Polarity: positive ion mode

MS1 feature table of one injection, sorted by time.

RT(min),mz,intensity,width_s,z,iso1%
4.06,600.147,3.9e4,2,-,-
4.06,741.192,3.8e4,2,-,-
4.06,734.205,3.7e4,2,-,-
4.06,598.548,3.7e4,1,-,-
4.06,981.576,3.4e4,1,-,-
4.06,590.341,3.3e4,1,-,-
4.06,982.889,3.2e4,1,3,137
4.06,968.544,3.0e4,2,3,110
4.06,741.681,3.0e4,1,2,89
4.06,499.635,2.6e4,2,-,-
4.06,730.678,2.5e4,2,-,-
4.06,725.427,2.5e4,2,-,-
4.06,735.185,2.5e4,2,-,-
4.06,592.341,2.5e4,2,-,-
4.06,584.939,2.3e4,2,-,-
4.06,584.741,2.3e4,2,-,-
4.06,593.343,2.0e4,2,-,-
4.06,730.429,1.8e4,1,-,-
4.06,596.947,7.3e4,2,1,44
4.06,597.347,6.9e4,2,-,-
4.06,744.961,6.2e4,2,-,-
4.06,583.961,6.1e4,1,-,-
4.06,994.264,5.9e4,2,3,113
4.06,607.951,5.3e4,2,-,-
4.06,591.546,5.1e4,2,-,-
4.06,616.362,5.0e4,2,-,-
4.06,595.747,4.8e4,1,-,-
4.06,585.968,4.7e4,3,-,-
4.06,754.437,4.7e4,2,-,-
4.06,733.956,4.4e4,2,-,-
4.06,997.898,3.6e4,2,-,-
4.06,745.213,3.6e4,2,-,-
4.06,597.547,3.5e4,2,-,-
4.06,607.355,3.5e4,2,-,-
4.06,741.933,3.4e4,2,-,-
4.06,754.693,3.1e4,2,-,-
4.06,593.746,2.9e4,2,-,-
4.06,609.754,2.6e4,2,-,-
4.06,601.148,2.5e4,1,-,-
4.06,593.542,2.4e4,2,-,-
4.06,498.806,2.2e4,2,-,-
4.06,593.143,2.0e4,2,-,-
4.07,992.609,7.4e4,2,3,159
4.07,600.364,6.5e4,2,-,-
4.07,606.152,5.6e4,2,-,-
4.07,605.553,4.8e4,2,-,-
4.07,601.349,4.8e4,2,1,55
4.07,507.144,4.7e4,2,-,-
4.07,606.352,3.8e4,2,-,-
4.07,506.972,3.5e4,2,3,96
4.07,752.939,3.5e4,1,-,-
4.07,503.478,3.3e4,1,-,-
4.07,763.202,3.1e4,2,-,-
4.07,503.647,3.0e4,1,-,-
4.07,602.549,3.0e4,1,-,-
4.07,752.690,2.7e4,1,-,-
4.07,609.949,2.0e4,1,-,-
4.07,506.794,2.0e4,2,-,-
4.07,601.947,1.9e4,1,-,-
4.07,614.558,7.6e4,2,1,53
4.07,762.958,6.8e4,2,-,-
4.07,513.653,6.4e4,2,-,-
4.07,613.360,6.2e4,2,-,-
4.07,625.164,5.5e4,1,-,-
4.07,610.358,5.3e4,1,-,-
4.07,514.313,5.2e4,2,3,101
4.07,616.162,5.1e4,2,-,-
4.07,511.648,4.9e4,2,-,-
4.07,514.484,4.9e4,2,-,-
4.07,755.966,4.8e4,2,-,-
4.07,605.748,4.8e4,2,-,-
4.07,765.447,4.7e4,2,-,-
4.07,601.770,4.4e4,2,-,-
4.07,617.761,4.3e4,2,1,57
4.07,610.154,4.3e4,2,-,-
4.07,616.760,4.2e4,2,-,-
4.07,510.814,4.1e4,2,-,-
4.07,606.750,3.2e4,1,-,-
4.07,755.719,3.1e4,1,-,-
4.07,610.758,2.9e4,2,-,-
4.07,511.813,2.9e4,2,-,-
4.07,763.693,2.7e4,2,-,-
4.07,615.359,2.7e4,1,-,-
4.07,736.432,2.6e4,2,-,-
4.07,747.439,2.3e4,2,-,-
4.08,617.961,7.4e4,2,-,-
4.08,612.388,6.9e4,1,-,-
4.08,521.985,6.7e4,1,-,-
4.08,603.578,6.7e4,3,-,-
4.08,518.151,6.6e4,2,-,-
4.08,614.957,6.2e4,2,-,-
4.08,618.963,5.6e4,2,1,61
4.08,766.971,5.3e4,3,2,120
4.08,624.966,5.3e4,2,-,-
4.08,626.567,5.2e4,2,-,-
4.08,625.562,4.9e4,2,-,-
4.08,515.311,4.8e4,2,-,-
4.08,510.652,4.7e4,2,-,-
4.08,513.484,4.7e4,2,3,102
4.08,615.159,4.3e4,2,-,-
